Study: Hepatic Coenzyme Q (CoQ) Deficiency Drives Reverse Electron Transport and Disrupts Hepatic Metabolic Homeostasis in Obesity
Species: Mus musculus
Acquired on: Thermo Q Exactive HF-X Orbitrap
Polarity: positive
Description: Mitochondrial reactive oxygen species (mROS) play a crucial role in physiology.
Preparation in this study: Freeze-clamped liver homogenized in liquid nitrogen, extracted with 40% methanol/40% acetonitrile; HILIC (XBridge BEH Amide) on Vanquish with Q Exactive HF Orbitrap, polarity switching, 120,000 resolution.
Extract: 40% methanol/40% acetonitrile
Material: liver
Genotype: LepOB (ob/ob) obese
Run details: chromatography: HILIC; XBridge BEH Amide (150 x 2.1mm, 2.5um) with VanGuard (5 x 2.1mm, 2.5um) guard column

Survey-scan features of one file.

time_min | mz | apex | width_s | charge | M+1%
6.10 | 100.076 | 1.6e4 | 15 | - | -
6.10 | 366.870 | 1.5e4 | 11 | - | -
6.12 | 176.023 | 5.2e4 | 21 | - | -
6.12 | 159.970 | 4.9e4 | 19 | - | -
6.12 | 284.867 | 3.4e4 | 14 | - | -
6.12 | 362.929 | 3.3e4 | 14 | - | -
6.12 | 158.154 | 3.0e4 | 18 | - | -
6.12 | 162.993 | 2.9e4 | 15 | - | -
6.12 | 324.846 | 2.6e4 | 14 | - | -
6.12 | 275.160 | 2.6e4 | 5 | - | -
6.12 | 165.139 | 2.5e4 | 17 | - | -
6.12 | 154.134 | 2.0e4 | 15 | - | -
6.12 | 242.054 | 1.7e4 | 15 | - | -
6.12 | 227.035 | 1.6e4 | 8 | - | -
6.12 | 205.170 | 1.5e4 | 15 | - | -
6.12 | 350.839 | 1.4e4 | 11 | - | -
6.12 | 157.029 | 1.4e4 | 13 | - | -
6.12 | 164.991 | 1.4e4 | 13 | - | -
6.14 | 177.007 | 1.7e5 | 21 | - | -
6.14 | 131.962 | 1.1e5 | 17 | - | -
6.14 | 200.997 | 9.1e4 | 21 | - | -
6.14 | 254.071 | 9.0e4 | 15 | - | -
6.14 | 296.957 | 7.9e4 | 15 | - | -
6.14 | 185.022 | 6.8e4 | 22 | - | -
6.14 | 210.899 | 6.3e4 | 14 | - | -
6.14 | 255.981 | 5.7e4 | 15 | - | -
6.14 | 212.897 | 5.6e4 | 14 | - | -
6.14 | 96.958 | 4.5e4 | 14 | - | -
6.14 | 204.123 | 4.2e4 | 15 | - | -
6.14 | 214.954 | 4.0e4 | 14 | - | -
6.14 | 322.848 | 3.0e4 | 11 | - | -
6.14 | 140.999 | 3.0e4 | 19 | - | -
6.14 | 358.368 | 2.9e4 | 15 | - | -
6.14 | 164.967 | 2.3e4 | 18 | - | -
6.14 | 97.077 | 2.2e4 | 17 | - | -
6.14 | 219.018 | 2.0e4 | 18 | - | -
6.14 | 339.963 | 1.6e4 | 10 | - | -
6.14 | 402.921 | 1.4e4 | 10 | - | -
6.17 | 157.975 | 1.5e5 | 22 | - | -
6.17 | 297.991 | 1.4e5 | 17 | - | -
6.17 | 194.118 | 1.4e5 | 19 | - | -
6.17 | 97.992 | 1.1e5 | 19 | - | -
6.17 | 160.097 | 1.1e5 | 18 | - | -
6.17 | 237.911 | 1.0e5 | 14 | - | -
6.17 | 212.149 | 6.3e4 | 17 | - | -
6.17 | 140.997 | 4.6e4 | 17 | - | -
6.17 | 92.017 | 4.4e4 | 6 | - | -
6.17 | 120.081 | 3.9e4 | 19 | - | -
6.17 | 146.165 | 3.3e4 | 18 | - | -
6.17 | 202.180 | 3.3e4 | 17 | - | -
6.17 | 153.991 | 3.0e4 | 6 | - | -
6.17 | 191.154 | 2.7e4 | 17 | - | -
6.17 | 220.181 | 2.7e4 | 54 | - | -
6.17 | 320.918 | 2.7e4 | 13 | - | -
6.17 | 152.071 | 2.6e4 | 13 | - | -
6.17 | 194.886 | 2.5e4 | 13 | - | -
6.17 | 170.129 | 2.5e4 | 34 | - | -
6.17 | 188.176 | 2.2e4 | 18 | - | -
6.17 | 175.001 | 2.2e4 | 17 | - | -
6.17 | 156.979 | 2.1e4 | 17 | - | -
6.17 | 158.165 | 2.0e4 | 17 | - | -
6.17 | 106.087 | 1.9e4 | 14 | - | -
6.17 | 279.942 | 1.7e4 | 11 | - | -
6.17 | 137.984 | 1.7e4 | 13 | - | -
6.17 | 169.097 | 1.6e4 | 14 | - | -
6.17 | 118.123 | 1.6e4 | 15 | - | -
6.17 | 241.100 | 1.5e4 | 18 | - | -
6.17 | 197.165 | 1.4e4 | 17 | - | -
6.17 | 171.960 | 1.4e4 | 10 | - | -
6.19 | 338.968 | 1.5e5 | 17 | 1 | 9
6.19 | 177.112 | 1.2e5 | 18 | 1 | 8
6.19 | 118.087 | 1.1e5 | 19 | - | -
6.19 | 129.102 | 1.0e5 | 18 | - | -
6.19 | 274.941 | 4.8e4 | 14 | - | -
6.19 | 181.974 | 3.7e4 | 19 | - | -
6.19 | 240.056 | 3.6e4 | 15 | - | -
6.19 | 213.970 | 3.2e4 | 11 | - | -
6.19 | 192.888 | 2.8e4 | 14 | - | -
6.19 | 161.165 | 2.7e4 | 17 | - | -
6.19 | 168.150 | 2.5e4 | 25 | - | -
6.19 | 299.970 | 2.4e4 | 14 | - | -
6.19 | 172.944 | 2.4e4 | 14 | - | -
6.19 | 371.228 | 2.3e4 | 11 | - | -
6.19 | 192.102 | 2.2e4 | 15 | - | -
6.19 | 147.992 | 1.8e4 | 15 | - | -
6.19 | 213.160 | 1.8e4 | 14 | - | -
6.19 | 456.942 | 1.7e4 | 10 | - | -
6.19 | 220.895 | 1.6e4 | 11 | - | -
6.19 | 171.138 | 1.5e4 | 15 | - | -
6.19 | 166.054 | 1.4e4 | 15 | - | -
6.19 | 222.055 | 1.4e4 | 17 | - | -
6.19 | 180.102 | 1.4e4 | 11 | - | -
6.19 | 257.960 | 1.4e4 | 11 | - | -
6.19 | 130.933 | 1.3e4 | 13 | - | -
6.22 | 158.973 | 1.2e5 | 22 | - | -
6.22 | 256.965 | 9.3e4 | 21 | - | -
6.22 | 202.922 | 7.3e4 | 13 | - | -
6.22 | 152.022 | 7.0e4 | 7 | - | -
6.22 | 168.123 | 7.0e4 | 17 | - | -
6.22 | 230.045 | 6.2e4 | 6 | - | -
6.22 | 154.005 | 5.8e4 | 22 | - | -
6.22 | 114.067 | 5.6e4 | 6 | - | -
6.22 | 162.929 | 5.3e4 | 13 | - | -
6.22 | 276.940 | 4.2e4 | 13 | - | -
6.22 | 240.181 | 4.1e4 | 7 | - | -
6.22 | 253.176 | 3.2e4 | 11 | - | -
6.22 | 286.918 | 3.2e4 | 13 | - | -
6.22 | 288.916 | 3.2e4 | 14 | - | -
6.22 | 222.112 | 2.8e4 | 13 | - | -
6.22 | 156.113 | 2.7e4 | 46 | - | -
6.22 | 297.202 | 2.7e4 | 14 | - | -
6.22 | 328.205 | 2.4e4 | 15 | - | -
6.22 | 280.926 | 2.3e4 | 13 | - | -
6.22 | 172.031 | 2.2e4 | 7 | - | -
6.22 | 386.890 | 2.0e4 | 11 | - | -
6.22 | 265.887 | 1.9e4 | 13 | - | -
6.22 | 321.952 | 1.7e4 | 11 | - | -
6.22 | 267.885 | 1.7e4 | 13 | - | -
6.22 | 141.983 | 1.6e4 | 21 | - | -
6.22 | 392.287 | 1.6e4 | 19 | - | -
6.22 | 298.936 | 1.5e4 | 11 | - | -
6.22 | 207.057 | 1.4e4 | 17 | - | -
6.22 | 125.025 | 1.4e4 | 17 | - | -
6.24 | 244.932 | 1.1e5 | 14 | - | -
6.24 | 204.940 | 1.0e5 | 14 | - | -
6.24 | 225.207 | 8.2e4 | 19 | - | -
6.24 | 122.072 | 6.4e4 | 10 | - | -
6.24 | 298.953 | 2.3e4 | 11 | - | -
6.24 | 134.089 | 2.2e4 | 17 | - | -
6.24 | 261.905 | 1.4e4 | 10 | - | -
6.24 | 259.907 | 1.4e4 | 13 | - | -
6.26 | 420.971 | 6.7e4 | 36 | - | -
6.26 | 392.907 | 3.7e4 | 34 | - | -
6.26 | 273.167 | 2.5e4 | 37 | - | -
6.26 | 144.048 | 2.4e4 | 5 | - | -
6.29 | 368.946 | 1.1e5 | 9 | - | -
6.29 | 258.044 | 8.1e4 | 5 | - | -
6.29 | 219.109 | 6.1e4 | 37 | - | -
6.29 | 138.993 | 5.5e4 | 9 | - | -
6.29 | 242.962 | 5.3e4 | 9 | - | -
6.29 | 280.954 | 5.2e4 | 12 | - | -
6.29 | 192.015 | 4.9e4 | 10 | - | -
6.29 | 266.975 | 4.4e4 | 11 | - | -
6.29 | 408.938 | 4.3e4 | 11 | - | -
6.29 | 362.957 | 3.5e4 | 8 | - | -
6.29 | 329.007 | 2.3e4 | 5 | - | -
6.29 | 217.046 | 1.9e4 | 29 | - | -
6.29 | 285.948 | 1.8e4 | 15 | - | -
6.31 | 267.089 | 1.7e5 | 5 | - | -
6.31 | 269.994 | 1.5e5 | 5 | - | -
6.31 | 496.958 | 1.5e5 | 5 | - | -
6.31 | 468.976 | 1.5e5 | 7 | - | -
6.31 | 414.955 | 1.4e5 | 5 | - | -
6.31 | 210.957 | 1.4e5 | 7 | - | -
6.31 | 532.952 | 1.3e5 | 7 | - | -
6.31 | 187.991 | 1.2e5 | 7 | - | -
6.31 | 366.976 | 1.1e5 | 5 | - | -
6.31 | 301.141 | 1.1e5 | 9 | 1 | 17
6.31 | 550.979 | 1.1e5 | 7 | - | -
6.31 | 466.980 | 8.8e4 | 7 | - | -
6.31 | 146.019 | 7.9e4 | 7 | - | -
6.31 | 384.977 | 7.3e4 | 9 | - | -
6.31 | 335.125 | 7.2e4 | 7 | - | -
6.31 | 413.266 | 7.0e4 | 7 | - | -
6.31 | 193.131 | 6.8e4 | 11 | - | -
6.31 | 351.997 | 6.8e4 | 5 | - | -
6.31 | 393.297 | 6.7e4 | 8 | - | -
6.31 | 105.988 | 5.8e4 | 7 | - | -
6.31 | 308.934 | 5.7e4 | 7 | - | -
6.31 | 437.236 | 5.3e4 | 9 | - | -
6.31 | 438.917 | 4.9e4 | 7 | - | -
6.31 | 247.004 | 4.8e4 | 9 | - | -
6.31 | 118.061 | 4.5e4 | 7 | - | -
6.31 | 286.971 | 4.2e4 | 5 | - | -
6.31 | 490.941 | 3.9e4 | 7 | - | -
6.31 | 291.022 | 3.8e4 | 8 | - | -
6.31 | 390.937 | 3.6e4 | 5 | - | -
6.31 | 187.957 | 3.6e4 | 12 | - | -
6.31 | 221.163 | 3.6e4 | 7 | - | -
6.31 | 356.913 | 3.3e4 | 5 | - | -
6.31 | 348.977 | 3.3e4 | 5 | - | -
6.31 | 215.126 | 3.0e4 | 9 | - | -
6.31 | 492.937 | 2.8e4 | 7 | - | -
6.31 | 288.992 | 2.5e4 | 8 | - | -
6.31 | 159.113 | 2.4e4 | 14 | - | -
6.31 | 363.955 | 2.3e4 | 5 | - | -
6.31 | 204.968 | 1.9e4 | 5 | - | -
6.33 | 450.949 | 8.9e4 | 11 | - | -
6.33 | 184.971 | 4.2e4 | 30 | - | -
6.33 | 422.885 | 3.9e4 | 7 | - | -
6.33 | 400.903 | 3.2e4 | 7 | - | -
6.33 | 136.073 | 3.2e4 | 13 | - | -
6.33 | 229.050 | 2.3e4 | 6 | - | -
6.33 | 345.980 | 2.3e4 | 8 | - | -
6.33 | 241.000 | 1.8e4 | 28 | - | -
6.33 | 200.005 | 1.5e4 | 25 | - | -
6.35 | 214.112 | 1.5e5 | 15 | - | -
6.35 | 274.910 | 1.3e5 | 11 | - | -
6.35 | 256.014 | 1.2e5 | 4 | - | -
6.35 | 321.986 | 1.2e5 | 5 | - | -
6.35 | 386.973 | 1.1e5 | 9 | - | -
6.35 | 279.976 | 8.4e4 | 5 | - | -
6.35 | 185.959 | 8.1e4 | 12 | - | -
6.35 | 403.989 | 6.2e4 | 7 | - | -
6.35 | 318.900 | 5.6e4 | 7 | - | -
6.35 | 426.965 | 5.1e4 | 7 | - | -
6.35 | 462.959 | 3.8e4 | 13 | - | -
6.35 | 281.952 | 3.8e4 | 14 | - | -
6.35 | 456.014 | 2.7e4 | 5 | - | -
6.35 | 474.910 | 2.5e4 | 7 | - | -
6.35 | 544.962 | 2.3e4 | 11 | - | -
6.35 | 122.980 | 2.2e4 | 12 | - | -
6.35 | 502.974 | 2.2e4 | 19 | - | -
6.35 | 140.991 | 2.1e4 | 7 | - | -
6.35 | 199.993 | 2.1e4 | 23 | - | -
6.35 | 222.967 | 2.0e4 | 17 | - | -
6.35 | 199.949 | 1.9e4 | 34 | - | -
6.35 | 282.950 | 1.7e4 | 14 | - | -
6.37 | 168.946 | 1.5e5 | 52 | - | -
6.37 | 286.943 | 1.2e5 | 34 | 1 | 14
6.37 | 292.008 | 1.1e5 | 8 | - | -
6.37 | 176.128 | 1.0e5 | 5 | - | -
6.37 | 174.012 | 8.8e4 | 5 | - | -
6.37 | 252.940 | 6.5e4 | 18 | - | -
6.37 | 345.947 | 6.2e4 | 5 | - | -
6.37 | 374.011 | 6.0e4 | 5 | - | -
6.37 | 250.941 | 5.6e4 | 5 | - | -
6.37 | 332.000 | 5.2e4 | 7 | - | -
6.37 | 232.972 | 4.3e4 | 8 | - | -
6.37 | 239.983 | 3.5e4 | 5 | - | -
6.37 | 263.977 | 2.7e4 | 34 | - | -
6.37 | 296.918 | 2.4e4 | 29 | - | -
6.39 | 210.005 | 1.2e5 | 8 | - | -
6.39 | 188.023 | 9.6e4 | 7 | - | -
6.39 | 269.966 | 7.7e4 | 11 | - | -
6.39 | 267.968 | 7.7e4 | 11 | - | -
6.39 | 249.998 | 5.6e4 | 7 | - | -
6.39 | 315.969 | 3.9e4 | 5 | - | -
6.39 | 210.990 | 3.6e4 | 5 | - | -
6.39 | 273.959 | 3.2e4 | 5 | - | -
6.39 | 233.966 | 3.0e4 | 5 | - | -
6.39 | 167.995 | 2.5e4 | 6 | - | -
6.39 | 164.967 | 2.4e4 | 16 | - | -
6.39 | 99.979 | 2.3e4 | 46 | - | -
6.42 | 265.061 | 1.1e5 | 8 | - | -
6.42 | 355.992 | 5.7e4 | 6 | - | -
6.42 | 162.623 | 3.6e4 | 8 | - | -
6.42 | 161.604 | 3.1e4 | 6 | - | -
6.42 | 168.074 | 2.9e4 | 5 | - | -
6.42 | 162.625 | 2.5e4 | 8 | - | -
6.42 | 140.995 | 2.1e4 | 8 | - | -
6.42 | 234.197 | 1.8e4 | 22 | - | -
6.42 | 190.056 | 1.6e4 | 12 | - | -
6.42 | 166.054 | 1.4e4 | 22 | - | -
6.44 | 102.092 | 1.7e5 | 9 | - | -
6.44 | 103.039 | 1.4e5 | 8 | - | -
6.44 | 266.098 | 7.2e4 | 8 | - | -
6.44 | 353.993 | 6.7e4 | 6 | - | -
6.44 | 297.202 | 6.6e4 | 9 | - | -
6.44 | 260.081 | 5.1e4 | 8 | - | -
6.44 | 139.988 | 4.0e4 | 19 | - | -
6.44 | 282.087 | 3.8e4 | 6 | - | -
6.44 | 267.059 | 3.7e4 | 8 | - | -
6.44 | 284.085 | 2.8e4 | 5 | - | -
6.44 | 140.999 | 2.7e4 | 19 | - | -
6.44 | 156.979 | 2.6e4 | 23 | - | -
6.44 | 161.602 | 2.6e4 | 6 | - | -
6.44 | 219.018 | 2.5e4 | 19 | - | -
6.44 | 146.926 | 1.9e4 | 5 | - | -
6.44 | 318.948 | 1.7e4 | 18 | - | -
6.44 | 196.918 | 1.5e4 | 19 | - | -
6.44 | 326.878 | 1.4e4 | 19 | - | -
6.46 | 255.981 | 4.7e4 | 19 | - | -
6.46 | 253.176 | 4.1e4 | 15 | - | -
6.46 | 214.954 | 3.3e4 | 16 | - | -
6.46 | 102.969 | 2.9e4 | 27 | - | -
6.46 | 284.207 | 2.7e4 | 18 | - | -
6.46 | 298.953 | 2.6e4 | 18 | - | -
6.46 | 183.025 | 2.6e4 | 45 | - | -
6.46 | 184.920 | 2.2e4 | 48 | - | -
6.46 | 85.029 | 2.1e4 | 8 | - | -
6.46 | 290.884 | 2.0e4 | 29 | - | -
6.46 | 178.961 | 1.9e4 | 23 | - | -
6.46 | 341.228 | 1.5e4 | 6 | - | -
6.46 | 260.906 | 1.4e4 | 19 | - | -
6.46 | 187.945 | 1.4e4 | 22 | - | -
6.48 | 162.149 | 1.7e5 | 4 | 1 | 14
6.48 | 338.968 | 1.5e5 | 18 | - | -
6.48 | 297.991 | 1.1e5 | 18 | 1 | 12
6.48 | 256.964 | 9.8e4 | 18 | - | -
6.48 | 199.999 | 9.6e4 | 46 | - | -
6.48 | 162.137 | 4.6e4 | 8 | - | -
6.48 | 380.956 | 3.7e4 | 16 | - | -
6.48 | 140.997 | 3.7e4 | 18 | - | -
6.48 | 172.944 | 3.2e4 | 16 | - | -
6.48 | 378.960 | 3.2e4 | 16 | - | -
6.48 | 173.021 | 2.9e4 | 6 | - | -
6.48 | 218.896 | 1.9e4 | 22 | - | -
6.48 | 456.942 | 1.7e4 | 10 | - | -
6.48 | 148.097 | 1.7e4 | 9 | - | -
6.48 | 182.983 | 1.6e4 | 33 | - | -
6.48 | 410.851 | 1.5e4 | 16 | - | -
6.50 | 269.040 | 9.0e4 | 7 | - | -
6.50 | 268.893 | 7.6e4 | 30 | - | -
6.50 | 296.957 | 7.1e4 | 19 | - | -
6.50 | 326.935 | 4.8e4 | 23 | - | -
6.50 | 320.918 | 4.4e4 | 20 | - | -
6.50 | 203.139 | 4.1e4 | 7 | - | -
6.50 | 402.921 | 2.7e4 | 18 | - | -
6.50 | 288.916 | 2.2e4 | 18 | - | -
6.50 | 204.058 | 2.2e4 | 16 | - | -
6.50 | 175.001 | 2.0e4 | 16 | - | -
6.50 | 98.985 | 1.8e4 | 7 | - | -
6.50 | 172.989 | 1.6e4 | 15 | - | -
6.50 | 141.983 | 1.5e4 | 11 | - | -
6.53 | 96.958 | 6.2e4 | 50 | - | -
6.53 | 179.995 | 5.3e4 | 30 | - | -
6.53 | 265.887 | 3.9e4 | 21 | - | -
6.53 | 362.929 | 3.4e4 | 20 | - | -
6.53 | 286.918 | 2.3e4 | 18 | - | -
6.53 | 274.975 | 2.2e4 | 19 | - | -
6.53 | 204.016 | 2.2e4 | 22 | - | -
6.53 | 196.953 | 2.2e4 | 16 | - | -
6.53 | 180.039 | 1.8e4 | 9 | - | -
6.53 | 236.945 | 1.5e4 | 19 | - | -
6.55 | 244.932 | 1.3e5 | 30 | - | -
6.55 | 162.009 | 1.2e5 | 14 | - | -
6.55 | 142.035 | 5.9e4 | 31 | - | -
6.55 | 240.181 | 4.1e4 | 20 | - | -
6.55 | 213.970 | 3.0e4 | 18 | - | -
6.55 | 278.908 | 2.7e4 | 18 | - | -
6.55 | 238.915 | 2.6e4 | 22 | - | -
6.55 | 140.032 | 2.6e4 | 23 | - | -
6.55 | 338.945 | 2.3e4 | 18 | - | -
6.55 | 200.005 | 1.9e4 | 10 | - | -
6.55 | 217.163 | 1.9e4 | 41 | - | -
6.55 | 130.933 | 1.7e4 | 25 | - | -
6.55 | 257.960 | 1.4e4 | 15 | - | -
6.57 | 204.940 | 1.3e5 | 31 | - | -
6.57 | 132.066 | 1.1e5 | 21 | - | -
6.57 | 82.066 | 8.3e4 | 7 | - | -
6.57 | 162.050 | 7.4e4 | 9 | - | -
6.57 | 180.008 | 7.1e4 | 6 | - | -
6.57 | 221.035 | 5.8e4 | 7 | - | -
6.57 | 119.084 | 5.1e4 | 7 | - | -
6.57 | 311.965 | 3.6e4 | 6 | - | -
6.57 | 334.865 | 2.8e4 | 29 | - | -
6.57 | 309.967 | 2.6e4 | 6 | - | -
6.57 | 280.926 | 2.6e4 | 18 | - | -
6.57 | 386.890 | 2.4e4 | 20 | - | -
6.57 | 223.033 | 2.3e4 | 7 | - | -
6.57 | 299.970 | 2.2e4 | 15 | - | -
6.57 | 440.829 | 1.7e4 | 26 | - | -
6.57 | 151.048 | 1.6e4 | 6 | - | -
6.57 | 198.124 | 1.4e4 | 6 | - | -
6.59 | 175.985 | 3.2e4 | 22 | - | -
6.59 | 321.952 | 1.6e4 | 22 | - | -
6.59 | 195.018 | 1.4e4 | 15 | - | -
6.62 | 117.066 | 5.0e4 | 10 | - | -
6.62 | 374.858 | 2.5e4 | 29 | - | -
6.62 | 279.942 | 1.7e4 | 19 | - | -
6.64 | 202.922 | 1.3e5 | 30 | - | -
6.64 | 131.082 | 1.0e5 | 10 | - | -
6.64 | 162.929 | 7.2e4 | 32 | - | -
6.64 | 310.904 | 6.9e4 | 30 | - | -
6.64 | 267.885 | 3.7e4 | 19 | - | -
6.64 | 344.879 | 2.3e4 | 20 | - | -
6.64 | 416.868 | 1.9e4 | 26 | - | -
6.64 | 444.932 | 1.9e4 | 20 | - | -
6.64 | 302.869 | 1.6e4 | 15 | - | -
6.64 | 139.972 | 1.4e4 | 18 | - | -
6.67 | 350.896 | 3.3e4 | 30 | - | -
6.67 | 152.949 | 2.5e4 | 22 | - | -
6.67 | 308.886 | 2.1e4 | 26 | - | -
6.67 | 426.882 | 1.7e4 | 19 | - | -
6.67 | 212.936 | 1.6e4 | 18 | - | -
6.69 | 207.088 | 1.3e5 | 15 | 1 | 10
6.69 | 99.532 | 2.7e4 | 71 | - | -
6.71 | 160.108 | 1.5e5 | 7 | - | -
6.71 | 148.096 | 2.8e4 | 7 | - | -
6.71 | 130.086 | 2.4e4 | 42 | - | -
6.71 | 215.126 | 2.2e4 | 41 | - | -
6.73 | 160.097 | 3.8e4 | 22 | - | -
6.73 | 157.134 | 1.7e4 | 55 | - | -
6.73 | 178.142 | 1.5e4 | 210 | - | -
6.76 | 197.090 | 1.4e5 | 10 | - | -
6.76 | 132.077 | 1.4e5 | 15 | - | -
6.76 | 213.064 | 5.4e4 | 8 | - | -
6.76 | 112.076 | 1.9e4 | 10 | - | -
6.76 | 244.094 | 1.9e4 | 7 | - | -
6.76 | 202.069 | 1.7e4 | 18 | - | -
6.76 | 115.087 | 1.6e4 | 29 | - | -
6.78 | 217.130 | 1.5e5 | 8 | - | -
6.78 | 190.144 | 7.3e4 | 10 | - | -
6.78 | 178.108 | 4.8e4 | 19 | - | -
6.78 | 173.092 | 2.3e4 | 11 | - | -
6.78 | 141.066 | 1.7e4 | 24 | - | -
6.78 | 317.115 | 1.4e4 | 24 | - | -
6.78 | 144.077 | 1.4e4 | 6 | - | -
6.78 | 138.091 | 1.4e4 | 11 | - | -
